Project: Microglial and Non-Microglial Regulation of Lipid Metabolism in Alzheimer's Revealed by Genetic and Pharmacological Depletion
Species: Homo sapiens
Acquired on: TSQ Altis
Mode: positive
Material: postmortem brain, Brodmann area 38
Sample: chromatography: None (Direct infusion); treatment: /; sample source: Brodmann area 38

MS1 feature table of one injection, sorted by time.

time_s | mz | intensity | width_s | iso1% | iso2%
387 | 918.4 | 3.5e5 | 18 | - | -
387 | 649.9 | 3.3e5 | 12 | - | -
387 | 637.8 | 3.0e5 | 13 | - | -
388 | 606.3 | 4.7e5 | 27 | - | -
388 | 718.8 | 3.9e5 | 12 | - | -
388 | 896.4 | 3.4e5 | 23 | - | -
388 | 986.6 | 3.0e5 | 35 | - | -
388 | 745.1 | 2.9e5 | 14 | - | -
388 | 977.1 | 2.8e5 | 22 | - | -
389 | 750.9 | 5.0e5 | 10 | - | -
389 | 696.3 | 5.0e5 | 11 | - | -
389 | 732.6 | 4.3e5 | 8 | - | -
389 | 623.0 | 3.5e5 | 22 | - | -
389 | 837.3 | 3.5e5 | 5 | - | -
389 | 917.6 | 3.0e5 | 40 | - | -
390 | 607.8 | 3.6e5 | 13 | - | -
390 | 686.1 | 3.4e5 | 19 | - | -
390 | 878.3 | 3.1e5 | 9 | - | -
390 | 927.8 | 3.7e5 | 38 | 90 | -
390 | 646.6 | 3.7e5 | 36 | - | -
390 | 685.6 | 3.5e5 | 47 | - | -
390 | 612.3 | 3.5e5 | 28 | - | -
390 | 744.1 | 3.2e5 | 12 | - | -
390 | 666.2 | 3.2e5 | 38 | - | -
390 | 974.5 | 2.9e5 | 33 | - | -
391 | 723.2 | 6.4e5 | 5 | - | -
391 | 634.1 | 4.2e5 | 29 | - | -
391 | 642.9 | 4.1e5 | 12 | - | -
391 | 640.2 | 3.9e5 | 10 | - | -
391 | 867.6 | 3.5e5 | 10 | - | -
391 | 631.1 | 3.4e5 | 6 | - | -
392 | 692.2 | 7.2e5 | 14 | - | -
392 | 827.6 | 5.9e5 | 6 | - | -
392 | 871.6 | 3.6e5 | 10 | - | -
392 | 654.8 | 3.6e5 | 6 | - | -
392 | 656.7 | 3.4e5 | 17 | - | -
393 | 634.5 | 4.3e5 | 54 | - | -
393 | 715.5 | 3.8e5 | 14 | - | -
393 | 650.5 | 3.7e5 | 11 | - | -
393 | 662.7 | 3.4e5 | 6 | - | -
393 | 688.4 | 3.3e5 | 37 | - | -
393 | 660.1 | 3.3e5 | 21 | - | -
393 | 836.2 | 3.2e5 | 10 | - | -
393 | 857.8 | 3.0e5 | 22 | - | -
393 | 937.3 | 3.0e5 | 8 | - | -
394 | 636.9 | 4.0e5 | 17 | - | -
394 | 663.9 | 3.4e5 | 14 | - | -
394 | 846.6 | 5.7e5 | 82 | - | -
394 | 726.7 | 4.8e5 | 17 | - | -
394 | 750.2 | 4.2e5 | 16 | - | -
394 | 715.9 | 4.0e5 | 8 | - | -
394 | 728.2 | 4.0e5 | 38 | - | -
394 | 899.8 | 3.7e5 | 5 | - | -
394 | 903.6 | 2.9e5 | 17 | - | -
395 | 667.6 | 3.6e5 | 21 | - | -
395 | 886.4 | 3.1e5 | 15 | - | -
395 | 916.0 | 3.1e5 | 11 | - | -
395 | 706.7 | 3.1e5 | 18 | - | -
396 | 640.5 | 4.0e5 | 19 | - | -
396 | 649.2 | 3.6e5 | 70 | - | -
396 | 629.0 | 3.2e5 | 5 | - | -
397 | 777.7 | 6.6e5 | 32 | - | -
397 | 962.0 | 3.5e5 | 8 | - | -
397 | 719.2 | 3.5e5 | 14 | - | -
397 | 822.3 | 3.0e5 | 8 | - | -
397 | 993.0 | 2.9e5 | 12 | - | -
398 | 659.5 | 4.0e5 | 12 | - | -
398 | 853.2 | 3.2e5 | 6 | - | -
398 | 892.1 | 2.9e5 | 20 | - | -
399 | 636.1 | 4.3e5 | 14 | - | -
399 | 890.7 | 3.0e5 | 10 | - | -
400 | 666.6 | 4.5e5 | 23 | - | -
400 | 609.6 | 4.1e5 | 8 | - | -
400 | 847.1 | 3.9e5 | 7 | - | -
400 | 924.5 | 3.8e5 | 25 | - | -
400 | 613.1 | 3.4e5 | 22 | - | -
400 | 729.7 | 3.4e5 | 11 | - | -
400 | 857.3 | 3.1e5 | 6 | - | -
400 | 883.1 | 3.0e5 | 26 | - | -
400 | 882.5 | 2.9e5 | 29 | - | -
401 | 625.0 | 4.4e5 | 23 | - | -
401 | 726.6 | 4.0e5 | 23 | - | -
401 | 827.9 | 3.6e5 | 19 | - | -
401 | 884.3 | 3.5e5 | 8 | - | -
401 | 897.4 | 3.5e5 | 12 | - | -
401 | 705.0 | 3.5e5 | 15 | - | -
401 | 665.4 | 3.2e5 | 7 | - | -
401 | 721.6 | 3.0e5 | 20 | - | -
402 | 691.4 | 5.0e5 | 18 | - | -
402 | 653.7 | 4.8e5 | 12 | - | -
402 | 679.8 | 4.7e5 | 5 | - | -
402 | 621.5 | 4.2e5 | 9 | - | -
402 | 910.4 | 3.1e5 | 10 | - | -
402 | 674.5 | 6.1e5 | 12 | - | -
402 | 830.1 | 4.9e5 | 8 | - | -
402 | 652.5 | 4.7e5 | 10 | - | -
402 | 687.0 | 4.0e5 | 26 | - | -
403 | 846.3 | 5.3e5 | 4 | - | -
403 | 647.6 | 4.8e5 | 6 | - | -
403 | 653.1 | 4.7e5 | 13 | - | -
